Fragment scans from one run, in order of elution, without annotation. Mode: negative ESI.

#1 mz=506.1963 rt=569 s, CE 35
100.9333   100%,
130.9439   53%

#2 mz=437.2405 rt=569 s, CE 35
61.9881   100%

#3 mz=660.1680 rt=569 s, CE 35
133.0605   6%,
140.0111   8%,
147.1326   8%,
245.3010   7%,
286.0818   7%,
321.6941   7%,
375.2489   10%,
376.2505   27%,
475.6983   6%,
505.7706   7%,
511.1589   21%,
526.1812   13%,
570.1722   100%,
642.8645   7%

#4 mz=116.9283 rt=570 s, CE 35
73.0292   3%,
99.9255   100%,
100.9256   5%,
116.9282   86%

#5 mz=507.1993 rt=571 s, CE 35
100.9333   100%,
101.9335   40%,
130.9439   51%,
131.9438   21%,
279.2329   4%

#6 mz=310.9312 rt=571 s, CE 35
118.9660   4%,
146.9609   24%,
170.0042   4%,
174.9558   31%,
183.0119   100%,
184.0197   14%,
197.0277   4%,
198.0354   2%

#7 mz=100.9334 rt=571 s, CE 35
67.9703   8%,
83.9306   33%,
86.9291   8%,
100.9333   100%

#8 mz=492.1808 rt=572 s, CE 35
99.9255   3%,
116.9282   100%

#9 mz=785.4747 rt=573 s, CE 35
148.8887   17%,
152.9960   21%,
410.2207   100%,
473.7544   21%,
569.3677   21%,
722.8080   22%

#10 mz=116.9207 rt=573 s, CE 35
73.0291   3%,
99.9255   100%,
100.9256   6%

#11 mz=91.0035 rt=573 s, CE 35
59.2736   100%,
72.8269   97%,
78.9287   96%

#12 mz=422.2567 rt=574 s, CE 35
68.0474   2%,
100.1094   2%,
103.8794   2%,
145.0591   2%,
162.0233   2%,
180.8437   2%,
194.9300   2%,
218.9811   3%,
249.1028   3%,
297.1529   7%,
320.0579   11%,
373.9981   3%,
374.2453   15%,
375.2478   35%,
376.2508   100%,
377.1288   3%,
389.3029   2%,
394.6560   2%

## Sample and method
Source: Homo sapiens
Mass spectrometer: Thermo Fusion Tribrid Orbitrap
Treatment: before FMT-AID
Material: colon biopsy
Clinical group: ulcerative colitis
Sample: sample source: Biopsy; factor: Pre-FMT
Dataset: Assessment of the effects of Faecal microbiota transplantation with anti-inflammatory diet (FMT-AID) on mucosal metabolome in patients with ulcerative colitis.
